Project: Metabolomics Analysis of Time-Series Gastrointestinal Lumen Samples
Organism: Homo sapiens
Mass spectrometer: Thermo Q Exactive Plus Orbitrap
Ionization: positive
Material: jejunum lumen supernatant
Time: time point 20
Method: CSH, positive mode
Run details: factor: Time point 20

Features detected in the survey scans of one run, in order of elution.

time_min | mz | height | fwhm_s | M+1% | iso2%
3.12 | 358.3693 | 2.0e5 | 2 | - | -
3.12 | 380.3513 | 1.8e5 | 2 | - | -
3.12 | 198.1968 | 1.3e5 | 6 | - | -
3.12 | 398.8992 | 9.9e4 | 5 | - | -
3.12 | 410.8579 | 8.9e4 | 4 | - | -
3.13 | 395.2784 | 2.5e5 | 3 | - | -
3.13 | 352.8990 | 1.8e5 | 5 | - | -
3.13 | 158.9647 | 1.8e5 | 6 | - | -
3.13 | 420.8866 | 1.8e5 | 5 | - | -
3.13 | 164.9307 | 1.0e5 | 4 | - | -
3.13 | 215.1058 | 9.8e4 | 4 | - | -
3.13 | 315.2114 | 8.9e4 | 6 | - | -
3.13 | 232.1151 | 8.7e4 | 7 | - | -
3.14 | 216.9235 | 3.3e5 | 6 | - | -
3.14 | 220.9352 | 2.3e5 | 6 | - | -
3.14 | 424.8982 | 1.7e5 | 5 | - | -
3.14 | 214.1165 | 1.6e5 | 4 | - | -
3.14 | 346.8822 | 1.3e5 | 5 | - | -
3.14 | 294.9402 | 1.3e5 | 5 | - | -
3.14 | 225.2101 | 1.3e5 | 5 | - | -
3.14 | 488.8743 | 9.9e4 | 3 | - | -
3.14 | 422.3857 | 4.4e5 | 3 | 24 | -
3.14 | 429.2415 | 1.7e5 | 4 | - | -
3.14 | 218.9207 | 1.4e5 | 5 | - | -
3.14 | 210.0591 | 1.2e5 | 4 | - | -
3.14 | 239.2257 | 9.5e4 | 3 | - | -
3.15 | 362.9277 | 3.3e5 | 6 | - | -
3.15 | 466.8869 | 1.3e5 | 5 | - | -
3.15 | 252.0467 | 1.0e5 | 3 | - | -
3.16 | 430.9153 | 2.9e5 | 5 | - | -
3.16 | 356.9108 | 2.5e5 | 6 | - | -
3.16 | 472.9038 | 1.3e5 | 6 | - | -
3.16 | 483.3825 | 1.2e5 | 1 | - | -
3.16 | 456.4064 | 1.2e5 | 2 | - | -
3.16 | 304.2623 | 1.0e5 | 2 | - | -
3.16 | 540.8917 | 9.7e4 | 4 | - | -
3.16 | 414.8700 | 9.3e4 | 3 | - | -
3.16 | 534.8746 | 9.3e4 | 4 | - | -
3.17 | 378.3592 | 2.4e5 | 2 | - | -
3.17 | 435.3235 | 1.7e5 | 5 | - | -
